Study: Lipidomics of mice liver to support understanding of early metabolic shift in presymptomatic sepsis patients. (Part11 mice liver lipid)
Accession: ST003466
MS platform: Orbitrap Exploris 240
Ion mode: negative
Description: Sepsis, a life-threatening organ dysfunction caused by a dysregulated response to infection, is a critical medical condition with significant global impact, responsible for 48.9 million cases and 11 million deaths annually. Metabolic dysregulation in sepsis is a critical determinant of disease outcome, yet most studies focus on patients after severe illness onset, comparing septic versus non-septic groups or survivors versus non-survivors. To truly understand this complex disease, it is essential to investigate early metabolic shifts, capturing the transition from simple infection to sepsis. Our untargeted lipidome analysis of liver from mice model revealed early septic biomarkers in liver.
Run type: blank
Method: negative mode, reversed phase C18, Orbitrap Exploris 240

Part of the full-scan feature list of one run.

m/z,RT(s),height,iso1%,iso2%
438.864,132,2.7e4,-,-
294.954,132,3.0e4,-,-
339.916,133,3.2e4,-,-
319.889,134,4.5e4,-,-
342.887,134,2.8e4,-,-
780.759,135,3.3e4,-,-
592.777,139,2.6e4,-,-
774.747,140,3.7e4,-,-
630.803,141,2.9e4,-,-
461.116,141,2.8e4,-,-
544.839,141,2.7e4,-,-
836.718,142,2.6e4,-,-
578.790,142,2.7e4,-,-
607.059,143,4.4e4,-,-
326.904,144,2.9e4,-,-
391.031,144,2.5e4,-,-
210.943,144,2.4e4,-,-
587.836,146,2.7e4,-,-
565.281,146,3.0e4,-,-
448.831,146,2.6e4,-,-
898.749,146,2.5e4,-,-
279.857,147,2.5e4,-,-
227.796,148,3.4e4,-,-
440.909,148,3.2e4,-,-
752.813,149,2.8e4,-,-
352.856,150,2.8e4,-,-
395.908,150,2.6e4,-,-
562.817,151,2.7e4,-,-
347.020,151,2.7e4,-,-
421.841,151,2.5e4,-,-
557.816,152,3.3e4,-,-
758.767,152,2.9e4,-,-
830.761,152,3.1e4,-,-
465.247,153,5.2e4,-,-
232.988,153,2.6e4,-,-
252.927,154,2.6e4,-,-
842.730,154,3.1e4,-,-
388.874,155,4.0e4,-,-
236.759,155,4.0e4,-,-
743.139,155,3.6e4,-,-
217.850,155,3.1e4,-,-
376.909,155,2.5e4,-,-
462.879,157,3.4e4,-,-
408.863,158,3.0e4,-,-
496.103,158,2.9e4,-,-
608.810,158,2.6e4,-,-
271.921,159,2.8e4,-,-
341.913,160,2.5e4,-,-
624.788,161,2.9e4,-,-
634.820,162,2.9e4,-,-
433.871,162,2.6e4,-,-
656.808,163,2.9e4,-,-
786.768,163,2.5e4,-,-
392.888,164,2.5e4,-,-
503.066,164,2.5e4,-,-
334.915,165,3.1e4,-,-
504.862,165,2.7e4,-,-
225.002,166,3.1e4,-,-
830.761,167,3.0e4,-,-
309.860,167,3.2e4,-,-
341.913,167,2.9e4,-,-
634.761,169,2.4e4,-,-
738.013,175,3.9e4,-,-
774.744,175,3.3e4,-,-
655.159,175,3.4e4,-,-
227.494,175,2.8e4,-,-
210.956,177,2.5e4,-,-
758.763,178,2.7e4,-,-
274.960,179,4.0e4,-,-
222.028,179,3.1e4,-,-
577.085,179,2.8e4,-,-
658.823,179,3.0e4,-,-
507.121,179,2.6e4,-,-
467.190,181,5.4e4,-,-
384.161,181,5.2e4,-,-
355.158,181,4.4e4,-,-
420.069,181,3.0e4,-,-
374.132,182,2.4e4,-,-
495.244,183,3.2e4,-,-
216.781,183,4.7e4,-,-
318.023,183,3.0e4,-,-
619.786,185,3.8e4,-,-
231.871,185,3.3e4,-,-
326.188,185,3.9e4,-,-
582.818,186,3.2e4,-,-
393.171,187,2.4e4,-,-
297.003,187,2.7e4,-,-
348.984,187,2.6e4,-,-
561.229,188,2.7e4,-,-
341.913,188,2.5e4,-,-
256.946,188,2.5e4,-,-
484.163,189,5.2e4,-,-
277.184,189,3.9e4,-,-
378.276,189,2.9e4,-,-
461.116,190,3.4e4,-,-
743.139,190,2.6e4,-,-
690.777,190,2.6e4,-,-
312.172,192,3.5e4,-,-
340.203,193,2.8e4,-,-
329.085,193,2.6e4,-,-
347.020,193,2.5e4,-,-
530.867,195,3.0e4,-,-
784.766,195,2.6e4,-,-
702.809,196,3.0e4,-,-
651.103,196,2.8e4,-,-
503.140,196,2.7e4,-,-
293.179,196,2.6e4,-,-
227.796,197,3.1e4,-,-
219.026,197,2.7e4,-,-
507.294,198,2.7e4,-,-
271.921,198,2.5e4,-,-
650.803,199,2.8e4,-,-
780.761,199,2.7e4,-,-
515.115,199,2.6e4,-,-
624.791,201,2.7e4,-,-
764.781,201,2.6e4,-,-
562.817,201,2.5e4,-,-
266.952,201,2.5e4,-,-
452.845,203,2.5e4,-,-
594.122,203,2.5e4,-,-
496.103,204,3.2e4,-,-
718.783,204,3.2e4,-,-
758.765,204,2.9e4,-,-
476.851,206,2.5e4,-,-
650.798,206,3.1e4,-,-
217.850,207,2.8e4,-,-
706.759,207,2.7e4,-,-
355.158,208,2.9e4,-,-
326.904,208,2.7e4,-,-
374.846,208,2.7e4,-,-
433.871,208,2.7e4,-,-
216.846,208,2.6e4,-,-
582.817,209,3.5e4,-,-
504.864,209,3.3e4,-,-
608.330,209,2.6e4,-,-
535.289,212,4.2e4,-,-
391.887,212,2.6e4,-,-
690.777,213,2.8e4,-,-
508.816,213,2.8e4,-,-
504.804,214,2.6e4,-,-
656.808,216,2.8e4,-,-
503.065,216,3.0e4,-,-
260.932,218,2.7e4,-,-
352.855,219,3.0e4,-,-
543.224,219,2.9e4,-,-
200.920,219,2.6e4,-,-
280.825,220,2.8e4,-,-
690.779,220,2.8e4,-,-
300.004,221,2.8e4,-,-
272.959,223,3.1e4,-,-
320.848,223,2.7e4,-,-
436.816,224,3.0e4,-,-
821.064,224,3.5e4,-,-
452.863,224,2.7e4,-,-
721.146,224,2.6e4,-,-
598.854,224,2.5e4,-,-
519.849,224,2.5e4,-,-
402.885,225,2.5e4,-,-
764.780,226,2.8e4,-,-
790.784,226,2.5e4,-,-
504.804,226,2.9e4,-,-
362.940,227,3.5e4,-,-
758.765,227,2.8e4,-,-
352.855,227,2.6e4,-,-
718.784,228,2.6e4,-,-
396.892,229,2.6e4,-,-
572.850,230,3.2e4,-,-
500.845,230,3.0e4,-,-
612.828,230,2.6e4,-,-
333.895,230,2.4e4,-,-
214.849,230,2.8e4,-,-
634.759,232,3.0e4,-,-
503.140,232,3.0e4,-,-
842.733,233,2.7e4,-,-
728.812,233,2.7e4,-,-
684.827,234,2.8e4,-,-
836.779,235,4.0e4,-,-
427.858,235,3.0e4,-,-
284.950,235,2.8e4,-,-
780.761,236,2.8e4,-,-
355.158,236,2.7e4,-,-
516.819,236,2.6e4,-,-
544.840,240,2.8e4,-,-
402.163,240,2.5e4,-,-
412.192,241,4.5e4,-,-
495.221,241,3.5e4,-,-
539.020,241,2.8e4,-,-
306.858,241,2.6e4,-,-
476.851,241,2.5e4,-,-
616.839,242,2.6e4,-,-
619.787,244,2.8e4,-,-
243.947,244,2.6e4,-,-
630.804,245,2.8e4,-,-
250.980,245,2.7e4,-,-
508.816,246,3.6e4,-,-
320.848,246,2.5e4,-,-
656.809,247,2.9e4,-,-
790.782,247,2.8e4,-,-
284.950,248,2.5e4,-,-
500.845,250,3.1e4,-,-
